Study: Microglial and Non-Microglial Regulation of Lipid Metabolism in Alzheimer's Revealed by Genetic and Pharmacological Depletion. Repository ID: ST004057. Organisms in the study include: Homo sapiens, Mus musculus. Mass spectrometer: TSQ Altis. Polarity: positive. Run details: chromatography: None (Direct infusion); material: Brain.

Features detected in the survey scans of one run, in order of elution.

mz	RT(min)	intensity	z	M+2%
973.8	0.35	2.6e5	-	-
720.2	0.35	2.6e5	-	-
615.9	0.35	2.5e5	-	-
998.6	0.35	2.2e5	-	-
938.0	0.35	1.8e5	-	-
954.3	0.36	2.8e5	-	-
727.8	0.36	2.8e5	-	-
996.7	0.36	2.7e5	-	-
957.2	0.36	2.5e5	-	-
941.9	0.36	2.4e5	-	-
671.0	0.37	2.7e5	-	-
654.8	0.37	2.3e5	-	-
995.2	0.37	1.8e5	-	-
534.5	0.38	2.7e5	-	-
660.0	0.38	2.5e5	-	-
536.7	0.38	2.4e5	-	-
990.7	0.38	2.4e5	-	-
981.0	0.38	2.0e5	-	-
942.9	0.38	2.6e5	-	-
967.1	0.38	2.6e5	-	-
672.7	0.38	2.4e5	-	-
950.8	0.38	2.4e5	-	-
648.1	0.39	2.7e5	-	-
970.2	0.39	2.2e5	-	-
981.9	0.39	2.2e5	-	-
993.4	0.40	2.7e5	-	-
666.8	0.40	2.4e5	-	-
715.9	0.40	2.2e5	-	-
586.4	0.41	2.8e5	-	-
953.6	0.41	2.8e5	-	-
976.0	0.42	2.7e5	-	-
825.2	0.42	2.6e5	-	-
924.1	0.42	2.4e5	-	-
527.6	0.42	2.4e5	-	-
993.9	0.42	2.1e5	-	-
877.0	0.42	2.1e5	-	-
926.0	0.43	2.7e5	-	-
960.1	0.43	2.8e5	-	-
969.2	0.43	2.3e5	-	-
690.4	0.43	2.3e5	-	-
541.6	0.43	2.2e5	-	-
926.8	0.44	2.8e5	-	-
676.6	0.44	2.5e5	-	-
936.3	0.45	2.8e5	-	-
623.0	0.46	2.8e5	-	-
621.9	0.46	2.8e5	-	-
904.9	0.46	2.5e5	-	-
901.1	0.46	2.4e5	-	-
518.2	0.47	2.8e5	-	-
633.9	0.47	2.8e5	-	-
940.9	0.47	2.6e5	-	-
991.5	0.47	2.6e5	-	-
978.7	0.47	2.5e5	-	-
986.5	0.47	2.4e5	-	-
589.8	0.47	2.1e5	-	-
983.4	0.49	2.8e5	-	-
665.6	0.49	2.7e5	-	-
587.8	0.49	2.7e5	-	-
966.8	0.49	2.5e5	-	-
913.2	0.49	2.4e5	-	-
852.8	0.49	2.4e5	-	-
702.9	0.49	2.3e5	-	-
507.7	0.49	1.7e5	-	-
543.5	0.49	2.8e5	-	-
717.2	0.49	2.5e5	-	-
652.2	0.50	2.8e5	-	-
958.1	0.52	2.6e5	-	-
878.1	0.52	2.3e5	-	-
920.8	0.52	2.1e5	-	-
991.6	0.52	2.1e5	-	-
709.8	0.53	2.8e5	-	-
728.6	0.53	2.6e5	-	-
660.2	0.54	2.6e5	-	-
976.1	0.54	2.1e5	-	-
926.9	0.54	2.8e5	-	-
911.3	0.54	2.7e5	-	-
619.8	0.54	2.6e5	-	-
718.2	0.54	2.5e5	-	-
521.5	0.54	2.5e5	-	-
928.9	0.55	2.7e5	-	-
623.2	0.55	2.7e5	-	-
970.2	0.55	2.4e5	-	-
933.7	0.55	2.3e5	-	-
620.8	0.56	2.8e5	-	-
630.7	0.56	2.3e5	-	-
938.9	0.56	2.0e5	-	-
989.5	0.57	2.7e5	-	-
535.9	0.57	2.5e5	-	-
611.7	0.57	2.4e5	-	-
645.9	0.58	2.7e5	-	-
971.7	0.58	2.3e5	-	-
996.1	0.59	2.8e5	-	-
698.8	0.59	2.8e5	-	-
687.1	0.59	2.6e5	-	-
967.2	0.59	2.5e5	-	-
978.7	0.59	1.8e5	-	-
935.0	0.59	2.8e5	-	-
601.7	0.59	2.4e5	-	-
560.0	0.59	2.3e5	-	-
827.0	0.59	2.1e5	-	-
993.7	0.60	2.6e5	-	-
979.5	0.60	2.6e5	-	-
646.6	0.61	2.6e5	-	-
864.9	0.62	2.8e5	-	-
540.9	0.62	2.8e5	-	-
678.3	0.62	2.8e5	-	-
655.1	0.62	2.3e5	-	-
734.0	0.63	2.8e5	-	-
757.1	0.63	2.5e5	-	-
627.7	0.63	2.5e5	-	-
543.3	0.64	2.8e5	-	-
900.0	0.64	2.7e5	-	-
937.7	0.64	2.5e5	-	-
987.4	0.64	2.4e5	-	-
989.8	0.64	2.8e5	-	-
913.0	0.64	2.7e5	-	-
602.3	0.64	2.7e5	-	-
936.0	0.64	2.3e5	-	-
981.2	0.64	1.9e5	-	-
587.5	0.66	2.8e5	-	-
965.3	0.66	2.8e5	-	-
684.0	0.66	2.1e5	-	-
895.9	0.67	1.6e5	-	-
643.0	0.68	2.8e5	-	-
984.4	0.68	2.7e5	-	-
858.1	0.68	2.7e5	-	-
713.7	0.68	2.7e5	-	-
606.9	0.68	2.6e5	-	-
925.0	0.69	2.4e5	-	-
894.0	0.69	2.4e5	-	-
628.7	0.69	2.3e5	-	-
939.2	0.70	2.5e5	-	-
980.3	0.71	2.9e5	-	-
909.9	0.71	2.8e5	-	-
889.8	0.71	2.6e5	-	-
721.0	0.71	2.6e5	-	-
969.6	0.72	2.6e5	-	-
993.9	0.72	2.1e5	-	-
638.0	0.73	2.6e5	-	-
533.7	0.73	2.0e5	-	-
971.5	0.74	2.8e5	-	-
704.8	0.74	2.6e5	-	-
541.8	0.74	2.5e5	-	-
965.9	0.74	2.1e5	-	-
973.9	0.74	2.0e5	-	-
896.0	0.75	2.8e5	-	-
660.6	0.75	2.8e5	-	-
689.1	0.76	2.8e5	-	-
949.4	0.76	2.7e5	-	-
611.9	0.77	2.7e5	-	-
922.1	0.77	2.5e5	-	-
755.1	0.78	2.6e5	-	-
543.0	0.78	2.5e5	-	-
690.9	0.78	2.5e5	-	-
983.1	0.79	2.6e5	-	-
937.9	0.79	2.5e5	-	-
960.2	0.79	2.3e5	-	-
716.5	0.79	2.8e5	-	-
985.8	0.79	2.5e5	-	-
967.7	0.79	2.1e5	-	-
957.6	0.80	2.8e5	-	-
918.3	0.80	2.7e5	-	-
984.0	0.80	2.7e5	-	-
729.3	0.80	2.6e5	-	-
906.0	0.80	2.2e5	-	-
826.0	0.81	2.7e5	-	-
932.3	0.81	2.4e5	-	-
955.6	0.82	2.8e5	-	-
955.3	0.83	2.7e5	-	-
975.6	0.83	2.6e5	-	-
514.0	0.83	1.9e5	-	-
964.4	0.84	2.8e5	-	-
914.1	0.84	2.7e5	-	-
648.1	0.84	2.4e5	-	-
966.7	0.84	2.4e5	-	-
674.0	0.84	2.8e5	-	-
543.5	0.84	2.5e5	-	-
970.5	0.84	2.4e5	-	-
967.4	0.85	2.6e5	-	-
719.0	0.86	2.0e5	-	-
928.9	0.87	2.5e5	-	-
969.0	0.87	2.5e5	-	-
658.9	0.87	2.2e5	-	-
872.2	0.88	2.4e5	-	-
954.1	0.88	2.1e5	-	-
921.1	0.88	1.9e5	-	-
962.8	0.89	2.5e5	-	-
665.0	0.89	2.5e5	-	-
715.1	0.89	2.0e5	-	-
963.6	0.90	2.8e5	-	-
979.6	0.90	2.7e5	-	-
662.6	0.90	2.7e5	-	-
904.2	0.90	2.6e5	-	-
632.9	0.90	2.8e5	-	-
634.7	0.90	2.8e5	-	-
630.1	0.90	2.6e5	-	-
992.8	0.90	2.5e5	-	-
664.2	0.90	2.5e5	-	-
881.7	0.90	2.5e5	-	-
623.1	0.90	2.4e5	-	-
998.3	0.90	2.3e5	-	-
527.7	0.91	2.8e5	-	-
728.5	0.91	2.8e5	-	-
677.2	0.91	2.5e5	-	-
581.0	0.92	2.5e5	-	-
959.8	0.92	2.1e5	-	-
620.0	0.92	2.0e5	-	-
872.9	0.93	2.8e5	-	-
870.9	0.93	2.2e5	-	-
933.9	0.93	2.1e5	-	-
940.8	0.93	1.8e5	-	-
984.6	0.94	2.4e5	-	-
938.2	0.95	2.8e5	-	-
939.0	0.95	2.8e5	-	-
664.6	0.95	2.5e5	-	-
627.4	0.95	2.3e5	-	-
727.2	0.95	2.3e5	-	-
690.5	0.95	2.3e5	-	-
619.1	0.95	2.2e5	-	-
969.3	0.95	1.9e5	-	-
951.0	0.95	2.5e5	-	-
611.7	0.95	2.5e5	-	-
971.7	0.95	2.4e5	-	-
518.7	0.95	2.3e5	-	-
880.9	0.96	2.8e5	-	-
949.2	0.96	2.8e5	-	-
654.8	0.96	2.8e5	-	-
667.6	0.96	2.7e5	-	-
915.8	0.96	2.5e5	-	-
965.5	0.96	2.5e5	-	-
993.6	0.96	2.1e5	-	-
993.0	0.96	1.8e5	-	-
616.8	0.97	2.5e5	-	-
662.5	0.98	2.8e5	-	-
704.3	0.98	2.8e5	-	-
899.1	0.98	2.7e5	-	-
688.2	0.98	2.7e5	-	-
521.6	0.98	2.5e5	-	-
924.1	0.98	2.3e5	-	-
952.7	0.98	2.2e5	-	-
652.8	0.98	2.1e5	-	-
892.1	0.99	2.8e5	-	-
982.5	0.99	2.8e5	-	-
671.0	0.99	2.3e5	-	-
970.1	0.99	2.1e5	-	-
637.9	1.00	2.6e5	-	-
544.2	1.00	2.5e5	-	-
716.9	1.00	2.5e5	-	-
987.6	1.00	2.5e5	-	-
978.8	1.00	2.3e5	-	-
994.3	1.00	2.3e5	-	-
963.3	1.00	2.8e5	-	-
611.4	1.00	2.5e5	-	-
715.0	1.00	2.5e5	-	-
703.0	1.00	2.4e5	-	-
954.3	5.02	2.3e5	-	-
869.8	5.03	2.7e5	-	-
885.0	5.03	2.5e5	-	-
636.9	5.04	2.7e5	-	-
706.0	5.04	2.5e5	-	-
941.1	5.04	2.3e5	-	-
912.1	5.04	2.1e5	-	-
982.1	5.04	1.9e5	-	-
608.1	5.06	2.6e5	-	-
918.8	5.06	2.5e5	-	-
957.8	5.06	2.2e5	-	-
894.9	5.06	1.8e5	-	-
980.9	5.07	1.6e5	-	-
726.2	5.10	2.6e5	-	-
995.5	5.10	2.3e5	-	-
658.9	5.10	2.2e5	-	-
986.9	5.10	2.1e5	-	-
873.0	5.10	2.1e5	-	-
615.6	5.10	2.1e5	-	-
686.0	5.10	1.9e5	-	-
965.0	5.10	1.8e5	-	-
657.3	5.10	1.7e5	-	-
612.3	5.10	1.6e5	-	-
875.9	5.10	1.4e5	-	-
968.7	5.11	2.8e5	-	-
976.3	5.11	2.1e5	-	-
648.7	5.12	2.6e5	-	-
616.4	5.12	2.3e5	-	-
888.9	5.14	2.7e5	-	-
968.2	5.14	2.6e5	-	-
705.5	5.14	2.5e5	-	-
638.6	5.14	2.0e5	-	-
943.0	5.14	1.7e5	-	-
908.8	5.15	2.3e5	-	-
617.8	5.15	2.1e5	-	-
658.0	5.15	1.7e5	-	-
926.3	5.16	2.8e5	-	-
612.8	5.16	2.5e5	-	-
665.9	5.16	2.3e5	-	-
984.4	5.18	2.4e5	-	-
934.3	5.18	2.3e5	-	-
673.9	5.18	2.1e5	-	-
709.9	5.18	1.9e5	-	-
687.3	5.19	2.8e5	-	-
690.5	5.19	2.7e5	-	-
981.7	5.19	2.2e5	-	-
646.0	5.19	2.1e5	-	-
684.0	5.19	1.9e5	-	-
733.0	5.19	1.1e5	-	-
988.0	5.20	2.3e5	-	-
845.8	5.20	1.9e5	-	-
986.2	5.22	2.0e5	-	-
685.8	5.23	2.5e5	-	-
716.8	5.23	1.6e5	-	-
744.9	5.24	2.8e5	-	-
687.9	5.24	2.7e5	-	-
617.3	5.24	2.5e5	-	-
715.0	5.24	1.8e5	-	-
674.3	5.26	2.6e5	-	-
686.6	5.26	2.5e5	-	-
703.3	5.26	2.5e5	-	-
830.0	5.26	2.4e5	-	-
702.2	5.26	2.3e5	-	-
925.9	5.27	2.8e5	-	-
707.9	5.27	2.6e5	-	-
645.2	5.27	2.5e5	-	-
625.8	5.27	2.4e5	-	-
998.1	5.27	2.3e5	-	-
611.9	5.27	2.1e5	-	-
655.1	5.27	2.0e5	-	-
628.2	5.27	1.8e5	-	-
650.0	5.27	1.6e5	-	-
825.8	5.28	2.7e5	-	-
763.2	5.28	2.7e5	-	-
672.9	5.28	2.1e5	-	-
659.0	5.28	2.0e5	-	-
666.9	5.28	1.9e5	-	-
956.5	5.30	2.8e5	-	-
639.7	5.30	2.7e5	-	-
710.1	5.30	2.7e5	-	-
918.2	5.30	2.5e5	-	-
690.1	5.30	2.3e5	-	-
616.8	5.30	2.3e5	-	-
974.0	5.30	2.2e5	-	-
967.8	5.31	2.6e5	-	-
993.5	5.31	2.5e5	-	-
670.4	5.32	2.8e5	-	-
706.2	5.32	2.6e5	-	-
627.6	5.32	2.4e5	-	-
988.9	5.32	1.7e5	-	-
960.6	5.34	2.6e5	-	-
633.0	5.34	2.2e5	-	-
970.0	5.34	1.7e5	-	-
624.0	5.34	1.4e5	-	-
698.0	5.35	2.8e5	-	-
720.8	5.35	2.7e5	-	-
630.6	5.35	2.6e5	-	-
664.3	5.35	2.5e5	-	-
614.4	5.35	2.3e5	-	-
978.8	5.35	2.1e5	-	-
751.8	5.36	2.7e5	-	-
881.7	5.36	2.6e5	-	-
730.1	5.36	2.5e5	-	-
717.0	5.36	2.4e5	-	-
677.1	5.36	2.2e5	-	-
652.9	5.36	2.1e5	-	-
956.9	5.36	1.8e5	-	-
877.1	5.38	2.4e5	-	-
886.9	5.38	2.2e5	-	-
910.0	5.38	2.2e5	-	-
674.6	5.38	1.9e5	-	-
869.9	5.38	1.6e5	-	-
880.2	5.39	2.7e5	1	-
871.2	5.39	2.6e5	-	-
920.8	5.39	2.3e5	-	-
665.9	5.39	1.8e5	-	-
638.9	5.40	2.3e5	-	-
664.6	5.40	2.2e5	-	-
992.0	5.40	2.2e5	-	-
952.1	5.40	2.1e5	-	-
977.9	5.40	1.7e5	-	-
942.9	5.42	1.5e5	-	-
686.7	5.43	2.9e5	-	-
969.4	5.43	2.5e5	-	-
938.7	5.43	2.4e5	-	-
943.3	5.43	2.4e5	-	-
988.0	5.43	2.3e5	-	-
982.9	5.43	1.8e5	-	-
718.4	5.44	2.4e5	-	-
973.1	5.44	2.4e5	-	-
627.0	5.44	2.1e5	-	-
990.0	5.44	1.9e5	-	-
903.0	5.44	1.7e5	-	-
927.7	5.46	2.9e5	-	-
886.1	5.46	2.1e5	-	-
725.9	5.46	2.1e5	-	-
929.1	5.46	2.1e5	-	-
987.0	5.46	1.9e5	-	-
709.1	5.47	2.8e5	-	-
713.8	5.47	2.5e5	-	-
915.9	5.47	2.4e5	-	-
716.4	5.47	2.3e5	-	-
612.5	5.47	2.2e5	-	-
968.2	5.47	2.1e5	-	-
676.1	5.47	2.1e5	-	-
